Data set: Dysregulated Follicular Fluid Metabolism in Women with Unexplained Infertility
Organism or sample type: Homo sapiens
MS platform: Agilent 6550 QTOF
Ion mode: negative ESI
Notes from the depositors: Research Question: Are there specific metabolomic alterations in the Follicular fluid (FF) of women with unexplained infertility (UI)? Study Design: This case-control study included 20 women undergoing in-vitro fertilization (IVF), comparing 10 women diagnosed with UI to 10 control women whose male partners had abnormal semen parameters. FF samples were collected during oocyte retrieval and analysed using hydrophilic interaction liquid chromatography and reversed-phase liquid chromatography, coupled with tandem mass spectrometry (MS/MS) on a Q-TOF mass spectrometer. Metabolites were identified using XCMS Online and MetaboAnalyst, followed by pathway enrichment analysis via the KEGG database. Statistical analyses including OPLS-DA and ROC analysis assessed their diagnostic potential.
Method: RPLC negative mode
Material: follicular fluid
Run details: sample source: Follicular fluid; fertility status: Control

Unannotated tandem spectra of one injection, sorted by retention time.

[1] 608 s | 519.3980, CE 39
297.2684 -> I=482
391.3171 -> I=544
403.3126 -> I=666
457.3944 -> I=451
476.4083 -> I=490
485.3887 -> I=476
501.3869 -> I=1000
502.3896 -> I=831
503.4040 -> I=764
519.3990 -> I=968

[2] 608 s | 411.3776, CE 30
127.1095 -> I=23
273.0319 -> I=32
279.2283 -> I=62
306.9705 -> I=46
349.3420 -> I=36
393.3310 -> I=86
393.3640 -> I=43
394.3202 -> I=27
394.3665 -> I=45
411.3777 -> I=1000

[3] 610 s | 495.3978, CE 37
169.1570 -> I=545
171.0977 -> I=256
197.1508 -> I=426
215.1599 -> I=512
279.2281 -> I=686
297.2396 -> I=1000
298.2411 -> I=415
451.4046 -> I=211
477.3848 -> I=417
495.3996 -> I=219

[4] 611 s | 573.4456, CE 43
171.0949 -> I=886
195.1354 -> I=648
279.2296 -> I=618
404.3547 -> I=732
537.4120 -> I=474
539.4348 -> I=535
555.4335 -> I=1000
557.4484 -> I=667
558.4507 -> I=498
573.4402 -> I=893

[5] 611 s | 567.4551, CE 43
152.9921 -> I=52
224.0641 -> I=105
251.1983 -> I=104
279.2249 -> I=62
283.2588 -> I=1000
284.2621 -> I=107
297.2367 -> I=84
315.2483 -> I=159
551.4604 -> I=47
567.4513 -> I=78

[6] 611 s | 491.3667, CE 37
169.1555 -> I=749
197.1494 -> I=514
215.1603 -> I=527
225.2163 -> I=379
241.1739 -> I=379
269.2088 -> I=562
271.2219 -> I=728
279.2267 -> I=607
297.2384 -> I=1000
475.3728 -> I=623

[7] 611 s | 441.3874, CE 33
141.1251 -> I=487
160.8366 -> I=327
162.8351 -> I=116
185.1129 -> I=132
263.2368 -> I=88
281.2409 -> I=840
282.2404 -> I=123
297.2341 -> I=104
409.3013 -> I=95
441.3866 -> I=1000

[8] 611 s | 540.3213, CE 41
152.9915 -> I=57
168.0388 -> I=60
224.0649 -> I=105
255.2279 -> I=1000
256.2315 -> I=180
297.2401 -> I=63
315.2473 -> I=106
316.2532 -> I=94

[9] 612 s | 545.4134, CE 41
113.0942 -> I=1000
123.0778 -> I=489
143.0691 -> I=378
279.2300 -> I=439
429.3264 -> I=695
483.4123 -> I=426
485.4293 -> I=463
527.4065 -> I=564
529.4178 -> I=639
545.4108 -> I=554

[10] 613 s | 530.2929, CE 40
152.9925 -> I=43
224.0644 -> I=92
255.2284 -> I=1000
256.2311 -> I=203

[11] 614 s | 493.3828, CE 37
169.1559 -> I=569
179.1406 -> I=323
197.1507 -> I=588
215.1600 -> I=793
225.2180 -> I=592
271.2226 -> I=632
279.2276 -> I=1000
280.2314 -> I=341
297.2359 -> I=721
477.3880 -> I=398

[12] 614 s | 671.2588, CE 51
179.0090 -> I=339
301.1972 -> I=416
317.2009 -> I=366
366.9856 -> I=580
367.1418 -> I=462
613.4416 -> I=371
615.4493 -> I=1000
617.3834 -> I=390
635.2892 -> I=736
636.2834 -> I=443

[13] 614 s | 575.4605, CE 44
157.0834 -> I=549
171.0974 -> I=1000
181.1205 -> I=482
195.1299 -> I=314
303.2292 -> I=373
403.3501 -> I=336
539.4352 -> I=438
557.4465 -> I=534
559.4632 -> I=541
575.4591 -> I=934

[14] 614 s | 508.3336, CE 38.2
168.0392 -> I=46
224.0644 -> I=102
283.2586 -> I=1000
284.2616 -> I=167

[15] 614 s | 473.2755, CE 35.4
205.1556 -> I=90
267.1109 -> I=19
279.2248 -> I=16
431.3803 -> I=20
455.3480 -> I=15
457.2409 -> I=36
457.3624 -> I=18
458.2491 -> I=21
459.2503 -> I=15
473.2766 -> I=1000

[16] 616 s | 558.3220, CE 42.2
168.0397 -> I=60
224.0636 -> I=65
281.2432 -> I=79
283.2592 -> I=1000
284.2619 -> I=221

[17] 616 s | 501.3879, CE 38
221.1498 -> I=57
279.2286 -> I=1000
280.2291 -> I=119
439.3862 -> I=118
442.4042 -> I=98
457.3998 -> I=57
483.3742 -> I=100
485.3920 -> I=240
486.3963 -> I=123
501.3903 -> I=139

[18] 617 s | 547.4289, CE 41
143.0684 -> I=957
155.0663 -> I=782
225.2186 -> I=693
279.2275 -> I=931
403.3530 -> I=992
433.3626 -> I=1000
513.4269 -> I=758
529.4155 -> I=743
531.4332 -> I=862
532.4413 -> I=828

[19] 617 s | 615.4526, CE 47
139.1087 -> I=402
141.1250 -> I=111
165.0855 -> I=176
171.0989 -> I=192
193.0786 -> I=254
222.0828 -> I=120
282.2492 -> I=117
313.2335 -> I=172
317.2029 -> I=173
615.4500 -> I=1000

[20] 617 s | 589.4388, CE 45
171.0990 -> I=393
201.1095 -> I=510
277.2120 -> I=378
279.2273 -> I=321
295.2219 -> I=384
297.2375 -> I=485
315.2475 -> I=433
371.3260 -> I=291
557.4489 -> I=529
575.4597 -> I=1000

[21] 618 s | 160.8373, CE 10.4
118.0232 -> I=388
142.9659 -> I=149
160.8388 -> I=1000

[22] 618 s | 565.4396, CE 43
224.0634 -> I=133
225.2172 -> I=161
271.2213 -> I=188
279.2273 -> I=143
281.2427 -> I=450
283.2589 -> I=1000
284.2628 -> I=120
297.2377 -> I=165
313.2336 -> I=145
315.2486 -> I=192

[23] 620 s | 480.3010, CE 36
224.0641 -> I=52
255.2278 -> I=1000
256.2305 -> I=133
283.2588 -> I=53

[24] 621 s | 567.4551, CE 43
225.2187 -> I=229
253.2106 -> I=113
269.2072 -> I=105
271.2218 -> I=285
283.2590 -> I=1000
284.2617 -> I=169
297.2387 -> I=148
313.2348 -> I=143
315.2480 -> I=315
551.4603 -> I=116

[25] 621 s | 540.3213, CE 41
152.9904 -> I=71
168.0388 -> I=104
224.0641 -> I=117
255.2274 -> I=1000
256.2325 -> I=200
315.2487 -> I=98

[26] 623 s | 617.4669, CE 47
165.0860 -> I=261
171.0998 -> I=234
281.2397 -> I=173
301.2067 -> I=161
305.2036 -> I=196
313.2307 -> I=279
317.2060 -> I=185
319.2146 -> I=145
335.2152 -> I=152
617.4669 -> I=1000

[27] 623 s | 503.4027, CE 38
168.0413 -> I=117
224.0631 -> I=142
279.2287 -> I=1000
280.2293 -> I=152
281.2428 -> I=657
282.2495 -> I=154
443.4218 -> I=133
485.3915 -> I=501
486.3897 -> I=154
487.4042 -> I=208

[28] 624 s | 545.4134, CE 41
113.0938 -> I=622
143.0665 -> I=425
267.1923 -> I=971
277.2120 -> I=697
279.2263 -> I=428
295.2212 -> I=1000
297.2365 -> I=687
487.4468 -> I=515
529.4145 -> I=592
531.4321 -> I=783

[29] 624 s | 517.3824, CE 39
113.0933 -> I=129
225.2168 -> I=116
239.1613 -> I=154
251.2331 -> I=585
267.1907 -> I=112
271.2203 -> I=148
279.2286 -> I=156
295.2228 -> I=352
297.2382 -> I=1000
298.2410 -> I=300

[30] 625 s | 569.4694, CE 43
125.0948 -> I=548
223.1291 -> I=471
271.2192 -> I=600
279.2286 -> I=688
283.2614 -> I=434
293.2049 -> I=445
295.2226 -> I=390
315.2506 -> I=1000
555.4365 -> I=632
569.4712 -> I=400

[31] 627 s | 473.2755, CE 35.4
205.1555 -> I=138
206.1578 -> I=30
214.9920 -> I=10
279.2280 -> I=20
311.8150 -> I=13
431.3907 -> I=10
457.2432 -> I=62
458.2465 -> I=29
459.2301 -> I=11
473.2757 -> I=1000

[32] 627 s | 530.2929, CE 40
168.0388 -> I=72
224.0636 -> I=83
255.2279 -> I=1000
256.2315 -> I=136

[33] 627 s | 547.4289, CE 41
125.0935 -> I=359
171.0976 -> I=451
225.2166 -> I=353
267.1904 -> I=550
271.2226 -> I=1000
279.2281 -> I=364
295.2216 -> I=650
433.3604 -> I=449
487.4424 -> I=370
531.4301 -> I=536

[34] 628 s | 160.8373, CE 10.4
118.9913 -> I=288
122.9977 -> I=63
125.8700 -> I=76
140.9953 -> I=237
142.9826 -> I=208
143.9966 -> I=309
160.8371 -> I=1000

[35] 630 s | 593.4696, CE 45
171.0998 -> I=358
279.2275 -> I=941
281.2412 -> I=339
297.2384 -> I=1000
313.2324 -> I=337
315.2483 -> I=888
560.4653 -> I=260
575.4619 -> I=347
577.4759 -> I=584
593.4725 -> I=270

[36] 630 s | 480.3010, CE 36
152.9928 -> I=47
168.0380 -> I=41
255.2277 -> I=1000
256.2316 -> I=168
283.2564 -> I=54
463.4058 -> I=57

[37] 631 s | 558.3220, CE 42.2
152.9895 -> I=45
168.0399 -> I=53
224.0638 -> I=128
242.0757 -> I=50
281.2446 -> I=130
283.2587 -> I=1000
284.2614 -> I=209

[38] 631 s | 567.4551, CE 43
201.1074 -> I=79
225.2185 -> I=348
253.2115 -> I=86
271.2236 -> I=394
283.2586 -> I=1000
284.2613 -> I=166
297.2380 -> I=217
313.2305 -> I=128
315.2478 -> I=433
316.2514 -> I=90

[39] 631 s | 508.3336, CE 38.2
152.9921 -> I=62
168.0388 -> I=83
283.2584 -> I=1000
284.2622 -> I=249

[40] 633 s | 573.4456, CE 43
171.0972 -> I=282
277.2110 -> I=889
279.2282 -> I=958
281.2432 -> I=281
293.2043 -> I=364
295.2205 -> I=819
297.2362 -> I=1000
557.4481 -> I=816
558.4518 -> I=357
559.4624 -> I=413

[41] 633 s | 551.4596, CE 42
225.2178 -> I=175
271.2224 -> I=211
279.2269 -> I=1000
280.2294 -> I=138
489.4543 -> I=135
507.4657 -> I=381
508.4742 -> I=141
533.4487 -> I=315
534.4501 -> I=116
551.4545 -> I=145

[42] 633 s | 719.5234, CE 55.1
168.0390 -> I=1000
169.0415 -> I=52

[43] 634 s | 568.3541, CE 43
152.9935 -> I=84
224.0648 -> I=195
225.2185 -> I=179
271.2220 -> I=291
272.2273 -> I=63
283.2587 -> I=1000
284.2619 -> I=306
297.2387 -> I=96
315.2489 -> I=435
533.4470 -> I=69

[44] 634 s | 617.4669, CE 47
165.0861 -> I=308
193.0800 -> I=382
257.2373 -> I=300
281.2409 -> I=298
297.2402 -> I=297
313.2302 -> I=802
319.2191 -> I=515
335.2066 -> I=349
491.4373 -> I=370
617.4625 -> I=1000

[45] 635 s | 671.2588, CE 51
111.0050 -> I=238
112.9797 -> I=304
125.8676 -> I=323
168.0380 -> I=1000
199.9173 -> I=388
266.9769 -> I=211
372.9624 -> I=348
405.9953 -> I=209
543.4688 -> I=583
559.4599 -> I=329

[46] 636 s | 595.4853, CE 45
171.0993 -> I=322
279.2262 -> I=1000
281.2439 -> I=360
297.2366 -> I=799
313.2328 -> I=313
315.2471 -> I=905
316.2510 -> I=344
577.4718 -> I=357
578.4777 -> I=302
595.4807 -> I=704

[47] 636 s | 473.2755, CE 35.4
205.1545 -> I=91
206.1588 -> I=34
255.0312 -> I=21
267.1115 -> I=34
279.2205 -> I=20
324.9857 -> I=18
457.2232 -> I=37
457.2433 -> I=56
458.2484 -> I=38
473.2748 -> I=1000

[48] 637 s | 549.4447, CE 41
225.2176 -> I=892
253.2123 -> I=329
271.2209 -> I=819
279.2275 -> I=340
295.2215 -> I=629
297.2374 -> I=389
507.4702 -> I=1000
508.4740 -> I=373
533.4478 -> I=631
534.4526 -> I=372

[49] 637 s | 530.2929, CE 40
168.0389 -> I=48
224.0640 -> I=131
255.2279 -> I=1000
256.2310 -> I=165
513.4225 -> I=48

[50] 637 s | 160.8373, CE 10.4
114.9962 -> I=135
118.0252 -> I=480
144.8859 -> I=39
147.9803 -> I=190
160.8365 -> I=1000

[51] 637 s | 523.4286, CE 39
168.0388 -> I=234
197.1817 -> I=275
225.2172 -> I=1000
253.2089 -> I=237
271.2222 -> I=650
461.4268 -> I=185
479.4215 -> I=212
479.4389 -> I=194
480.4381 -> I=199
507.4319 -> I=177

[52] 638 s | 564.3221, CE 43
152.9927 -> I=138
168.0388 -> I=149
224.0659 -> I=172
225.2172 -> I=171
271.2218 -> I=353
279.2270 -> I=1000
280.2317 -> I=305
281.2426 -> I=825
282.2452 -> I=169
283.2589 -> I=741

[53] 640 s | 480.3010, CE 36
152.9911 -> I=53
168.0397 -> I=58
224.0652 -> I=85
255.1836 -> I=52
255.2276 -> I=1000
256.2321 -> I=181
272.9859 -> I=42

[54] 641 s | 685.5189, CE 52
112.9834 -> I=41
168.0393 -> I=1000

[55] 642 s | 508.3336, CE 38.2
168.0379 -> I=59
224.0632 -> I=117
283.2583 -> I=1000
284.2622 -> I=220
447.4445 -> I=67
491.4386 -> I=78

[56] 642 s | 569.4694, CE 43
225.2186 -> I=346
253.2117 -> I=242
271.2207 -> I=608
283.2586 -> I=359
284.2598 -> I=649
295.2219 -> I=514
297.2365 -> I=393
315.2468 -> I=1000
316.2502 -> I=336
555.4304 -> I=259

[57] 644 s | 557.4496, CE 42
221.1488 -> I=309
277.2073 -> I=144
281.2458 -> I=144
283.2584 -> I=1000
495.4463 -> I=223
497.4624 -> I=261
539.4388 -> I=296
540.4375 -> I=137
541.4579 -> I=270
542.4547 -> I=148

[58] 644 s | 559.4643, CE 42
195.1338 -> I=332
283.2585 -> I=618
284.2619 -> I=410
497.4568 -> I=409
498.4689 -> I=384
499.4785 -> I=182
541.4540 -> I=1000
542.4590 -> I=294
543.4612 -> I=279
559.4644 -> I=320

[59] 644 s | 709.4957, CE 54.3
168.0392 -> I=1000
169.0425 -> I=44

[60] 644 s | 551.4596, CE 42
225.2160 -> I=172
253.2106 -> I=107
271.2226 -> I=297
279.2279 -> I=1000
280.2307 -> I=222
297.2367 -> I=113
507.4737 -> I=259
508.4689 -> I=181
533.4498 -> I=192
534.4540 -> I=181

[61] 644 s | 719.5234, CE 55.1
168.0387 -> I=1000

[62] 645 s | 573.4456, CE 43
125.0938 -> I=154
183.0968 -> I=210
251.2339 -> I=241
277.2103 -> I=249
279.2274 -> I=449
295.2226 -> I=1000
296.2266 -> I=205
297.2381 -> I=787
557.4461 -> I=223
559.4673 -> I=170

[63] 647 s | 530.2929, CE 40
224.0622 -> I=60
255.2278 -> I=1000
256.2303 -> I=215

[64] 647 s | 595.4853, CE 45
171.0960 -> I=288
279.2285 -> I=901
297.2372 -> I=768
298.2418 -> I=442
313.2263 -> I=292
315.2455 -> I=1000
542.4540 -> I=339
559.4600 -> I=373
577.4739 -> I=437
595.4863 -> I=526

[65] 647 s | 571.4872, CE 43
109.0643 -> I=133
113.0954 -> I=170
169.1199 -> I=128
183.0987 -> I=131
277.2118 -> I=213
279.2295 -> I=236
295.2206 -> I=1000
296.2213 -> I=168
297.2392 -> I=472
302.9974 -> I=127

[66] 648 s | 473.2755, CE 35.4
106.0385 -> I=20
171.1310 -> I=23
196.0307 -> I=21
205.1541 -> I=236
206.1522 -> I=40
279.2218 -> I=20
372.9871 -> I=19
457.2210 -> I=36
457.2438 -> I=58
473.2755 -> I=1000

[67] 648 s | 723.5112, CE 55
168.0389 -> I=1000
169.0430 -> I=45
279.2279 -> I=100

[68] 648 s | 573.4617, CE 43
125.0950 -> I=175
171.0990 -> I=240
251.2319 -> I=204
277.2120 -> I=227
279.2297 -> I=343
295.2209 -> I=1000
297.2381 -> I=815
533.4832 -> I=181
557.4492 -> I=178
559.4626 -> I=163

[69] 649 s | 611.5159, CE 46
251.2314 -> I=75
279.2251 -> I=74
295.2165 -> I=78
297.2343 -> I=156
519.4697 -> I=1000
520.4733 -> I=620
521.4745 -> I=86
537.4767 -> I=459
538.4456 -> I=75
538.4841 -> I=254

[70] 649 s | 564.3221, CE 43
168.0375 -> I=99
224.0641 -> I=187
271.2238 -> I=119
279.2271 -> I=1000
280.2306 -> I=186
281.2428 -> I=562
282.2480 -> I=91
283.2584 -> I=456
502.4974 -> I=70
546.4899 -> I=73

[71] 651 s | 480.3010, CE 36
152.9881 -> I=72
168.0384 -> I=44
224.0630 -> I=41
255.2270 -> I=1000
256.2295 -> I=284

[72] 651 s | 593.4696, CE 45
251.2310 -> I=285
279.2271 -> I=704
281.2411 -> I=307
297.2383 -> I=850
313.2319 -> I=538
315.2487 -> I=1000
559.4605 -> I=300
575.4513 -> I=268
577.4739 -> I=279
593.4691 -> I=366

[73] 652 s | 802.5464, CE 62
102.9526 -> I=53
168.0396 -> I=125
224.0652 -> I=54
255.2275 -> I=423
256.2291 -> I=63
279.2274 -> I=1000
280.2299 -> I=263
281.2401 -> I=81

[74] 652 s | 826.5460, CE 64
168.0390 -> I=138
224.0630 -> I=75
255.2261 -> I=310
256.2303 -> I=69
279.2263 -> I=1000
280.2298 -> I=208
281.2426 -> I=74
303.2263 -> I=110
305.2433 -> I=65

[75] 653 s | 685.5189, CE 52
168.0388 -> I=1000

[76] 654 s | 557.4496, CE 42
279.2269 -> I=293
283.2591 -> I=1000
284.2618 -> I=325
495.4458 -> I=545
497.4614 -> I=372
539.4388 -> I=523
540.4409 -> I=344
541.4542 -> I=531
542.4590 -> I=466
543.4659 -> I=321

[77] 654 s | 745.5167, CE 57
168.0392 -> I=1000
169.0407 -> I=49

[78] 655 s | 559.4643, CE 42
181.1205 -> I=542
195.1321 -> I=259
283.2626 -> I=435
497.4594 -> I=652
499.4784 -> I=766
541.4532 -> I=1000
542.4574 -> I=290
543.4702 -> I=704
544.4734 -> I=431
559.4645 -> I=389

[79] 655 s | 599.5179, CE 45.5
118.0597 -> I=508
143.1044 -> I=310
162.9765 -> I=377
208.9976 -> I=356
391.9730 -> I=347
501.4980 -> I=357
543.4716 -> I=284
545.4832 -> I=1000
561.4780 -> I=393
563.4846 -> I=268

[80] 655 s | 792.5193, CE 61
168.0387 -> I=86
255.2271 -> I=436
256.2309 -> I=79
279.2276 -> I=1000
280.2294 -> I=163
281.2384 -> I=43

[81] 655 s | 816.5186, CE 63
168.0372 -> I=103
224.0643 -> I=81
255.2262 -> I=395
279.2266 -> I=1000
280.2300 -> I=212
281.2402 -> I=63
303.2262 -> I=186
304.2289 -> I=47
305.2409 -> I=101

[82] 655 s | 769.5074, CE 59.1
113.0201 -> I=132
115.0727 -> I=309
140.0094 -> I=184
168.0367 -> I=1000
184.9789 -> I=130
255.2260 -> I=288
306.2477 -> I=153
327.2057 -> I=140
365.9815 -> I=144
607.9725 -> I=148

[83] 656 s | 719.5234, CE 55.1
115.0727 -> I=152
140.0085 -> I=125
168.0394 -> I=1000
196.0319 -> I=81
239.2287 -> I=77
255.2287 -> I=63
259.2335 -> I=75
279.2259 -> I=64
303.2260 -> I=588
418.2655 -> I=56

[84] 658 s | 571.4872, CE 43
171.0985 -> I=610
294.9817 -> I=564
295.2261 -> I=954
311.2188 -> I=663
318.9765 -> I=768
413.2962 -> I=555
511.4825 -> I=779
512.4541 -> I=827
517.4558 -> I=533
519.4628 -> I=1000

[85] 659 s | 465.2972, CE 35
185.0190 -> I=53
198.8951 -> I=65
252.9826 -> I=59
302.9728 -> I=58
324.1613 -> I=53
363.1442 -> I=59
393.3116 -> I=63
421.3637 -> I=99
449.3581 -> I=91
465.2962 -> I=1000

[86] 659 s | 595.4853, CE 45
279.2256 -> I=1000
281.2391 -> I=665
297.2375 -> I=971
313.2262 -> I=271
315.2476 -> I=599
543.4677 -> I=444
559.4661 -> I=562
560.4669 -> I=291
577.4696 -> I=578
595.4835 -> I=578

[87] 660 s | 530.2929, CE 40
224.0655 -> I=118
255.2268 -> I=1000
256.2307 -> I=285

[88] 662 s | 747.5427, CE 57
168.0394 -> I=1000
303.2256 -> I=67

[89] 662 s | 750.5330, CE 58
140.0076 -> I=232
152.9952 -> I=194
168.0382 -> I=579
196.0307 -> I=268
227.1992 -> I=169
267.2656 -> I=185
303.2257 -> I=1000
304.2280 -> I=356
305.2398 -> I=314
331.2561 -> I=395

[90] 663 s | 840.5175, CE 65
168.0395 -> I=469
224.0645 -> I=324
255.2265 -> I=1000
256.2313 -> I=145
279.2267 -> I=626
281.2416 -> I=357
282.2473 -> I=94
303.2274 -> I=374
305.2411 -> I=164
329.2473 -> I=89

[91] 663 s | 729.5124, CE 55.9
122.9765 -> I=330
168.0399 -> I=745
251.1964 -> I=691
255.2269 -> I=334
279.2279 -> I=515
280.2292 -> I=552
281.2387 -> I=624
282.2445 -> I=1000
309.2446 -> I=381
422.3367 -> I=585

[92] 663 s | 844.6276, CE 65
168.0377 -> I=942
224.0645 -> I=376
255.2032 -> I=363
255.2280 -> I=527
279.2255 -> I=575
281.2441 -> I=947
283.2570 -> I=431
303.2272 -> I=1000
305.2369 -> I=393
391.9677 -> I=292

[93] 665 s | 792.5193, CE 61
168.0388 -> I=63
255.2277 -> I=427
256.2323 -> I=70
279.2277 -> I=1000
280.2301 -> I=192
281.2415 -> I=100

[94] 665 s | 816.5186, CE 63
168.0387 -> I=261
224.0647 -> I=122
255.2268 -> I=698
256.2312 -> I=76
279.2268 -> I=1000
280.2288 -> I=163
281.2419 -> I=247
303.2271 -> I=352
305.2413 -> I=251
306.2410 -> I=77

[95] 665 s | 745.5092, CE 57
168.0390 -> I=1000
169.0423 -> I=50

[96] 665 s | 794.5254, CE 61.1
168.0384 -> I=208
224.0639 -> I=48
255.2267 -> I=494
256.2321 -> I=167
279.2266 -> I=1000
280.2303 -> I=340
281.2415 -> I=391
282.2466 -> I=100

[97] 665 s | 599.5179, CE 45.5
124.9810 -> I=503
148.9949 -> I=617
224.0693 -> I=486
253.9921 -> I=609
313.0272 -> I=583
324.0264 -> I=829
345.9672 -> I=1000
372.9829 -> I=527
452.9861 -> I=785
470.8960 -> I=511

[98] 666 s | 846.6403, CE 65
168.0370 -> I=208
224.0666 -> I=121
255.2279 -> I=1000
279.2276 -> I=244
283.2335 -> I=122
283.2568 -> I=235
285.2180 -> I=95
303.2254 -> I=175
305.2445 -> I=134
327.2238 -> I=167

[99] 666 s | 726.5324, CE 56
140.0070 -> I=118
196.0317 -> I=61
267.2646 -> I=51
279.2271 -> I=1000
280.2301 -> I=239
281.2422 -> I=365
282.2431 -> I=96

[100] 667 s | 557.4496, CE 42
221.1403 -> I=176
222.1508 -> I=185
224.0649 -> I=350
281.2385 -> I=165
283.2577 -> I=1000
284.2611 -> I=299
495.4510 -> I=304
497.4649 -> I=361
539.4319 -> I=245
541.4453 -> I=243

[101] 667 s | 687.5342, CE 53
152.9930 -> I=50
168.0383 -> I=1000
253.2103 -> I=68
255.2251 -> I=169
277.2130 -> I=40
338.3336 -> I=58
416.9887 -> I=42

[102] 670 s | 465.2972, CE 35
195.0083 -> I=81
198.9966 -> I=113
228.9859 -> I=91
298.9776 -> I=88
302.9779 -> I=79
321.9800 -> I=128
340.9731 -> I=135
351.1931 -> I=141
450.3627 -> I=86
465.2957 -> I=1000

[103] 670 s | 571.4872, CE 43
146.9837 -> I=481
180.9893 -> I=632
231.0185 -> I=430
266.9780 -> I=361
277.2090 -> I=627
295.2189 -> I=1000
297.2369 -> I=366
304.9734 -> I=412
321.2008 -> I=472
370.9810 -> I=513

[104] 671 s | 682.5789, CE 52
168.0384 -> I=968
205.1587 -> I=757
264.9584 -> I=597
341.0002 -> I=943
381.9798 -> I=723
397.0035 -> I=711
434.9930 -> I=708
484.9722 -> I=587
524.9653 -> I=1000
625.6315 -> I=652

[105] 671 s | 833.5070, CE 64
152.9910 -> I=370
222.9949 -> I=116
241.0063 -> I=609
255.2269 -> I=1000
256.2299 -> I=215
259.0166 -> I=65
279.2259 -> I=709
280.2301 -> I=146
281.2418 -> I=377
283.2525 -> I=62

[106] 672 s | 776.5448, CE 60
140.0065 -> I=238
168.0375 -> I=493
169.0425 -> I=124
253.2102 -> I=163
255.2271 -> I=1000
256.2306 -> I=129
279.2269 -> I=948
281.2399 -> I=186
303.2255 -> I=180
331.2558 -> I=203

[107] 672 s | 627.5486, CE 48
165.0879 -> I=902
186.9949 -> I=913
278.9557 -> I=736
315.2291 -> I=716
327.0169 -> I=880
352.9765 -> I=874
360.9891 -> I=673
366.9750 -> I=1000
446.9772 -> I=624
548.9333 -> I=683

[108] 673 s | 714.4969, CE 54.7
152.9903 -> I=475
168.0067 -> I=65
168.0396 -> I=185
255.2281 -> I=244
256.2289 -> I=103
279.2260 -> I=915
280.2284 -> I=218
281.2417 -> I=1000
282.2447 -> I=98
283.2487 -> I=50

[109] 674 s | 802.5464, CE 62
168.0373 -> I=110
224.0651 -> I=46
255.2268 -> I=669
256.2321 -> I=117
279.2262 -> I=1000
280.2300 -> I=251
281.2416 -> I=375
282.2442 -> I=73

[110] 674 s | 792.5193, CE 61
168.0392 -> I=85
224.0607 -> I=50
255.2268 -> I=554
256.2301 -> I=120
279.2267 -> I=1000
280.2298 -> I=260
281.2417 -> I=321
282.2387 -> I=44

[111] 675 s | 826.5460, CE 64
168.0385 -> I=286
224.0625 -> I=86
255.2278 -> I=653
256.2321 -> I=131
279.2276 -> I=1000
280.2314 -> I=102
281.2416 -> I=333
283.2578 -> I=146
303.2265 -> I=166
305.2416 -> I=382

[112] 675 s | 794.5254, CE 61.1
168.0380 -> I=133
255.2271 -> I=644
256.2308 -> I=179
279.2280 -> I=868
280.2308 -> I=250
281.2416 -> I=1000
282.2473 -> I=170

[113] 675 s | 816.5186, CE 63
168.0385 -> I=295
224.0646 -> I=132
255.2270 -> I=695
256.2314 -> I=109
279.2265 -> I=1000
280.2298 -> I=119
281.2434 -> I=353
283.2582 -> I=141
303.2245 -> I=317
305.2419 -> I=444

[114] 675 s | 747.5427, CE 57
140.0091 -> I=46
168.0382 -> I=1000
169.0409 -> I=91
196.0330 -> I=77
205.1912 -> I=42
255.2269 -> I=75
281.2421 -> I=83
282.2444 -> I=46
303.2241 -> I=138
331.2600 -> I=54

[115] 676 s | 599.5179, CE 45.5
202.9856 -> I=689
230.9878 -> I=968
283.2514 -> I=858
285.0064 -> I=777
314.9465 -> I=842
320.9815 -> I=849
340.9758 -> I=698
354.9682 -> I=1000
389.9357 -> I=902
436.9781 -> I=709

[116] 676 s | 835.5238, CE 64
152.9914 -> I=308
222.9967 -> I=88
241.0057 -> I=447
255.2269 -> I=797
256.2300 -> I=190
279.2262 -> I=274
281.2413 -> I=1000
282.2454 -> I=261
283.2537 -> I=108
303.2261 -> I=129

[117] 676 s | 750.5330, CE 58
134.9833 -> I=258
140.0060 -> I=350
168.0379 -> I=1000
196.0329 -> I=237
255.2245 -> I=561
279.2272 -> I=514
303.2246 -> I=881
304.2281 -> I=278
305.2426 -> I=551
478.9650 -> I=280

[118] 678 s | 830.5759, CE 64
152.9904 -> I=135
168.0380 -> I=104
241.0068 -> I=122
255.2272 -> I=341
279.2270 -> I=1000
280.2284 -> I=219
281.2429 -> I=186
282.2488 -> I=51
283.2574 -> I=264
284.2618 -> I=110
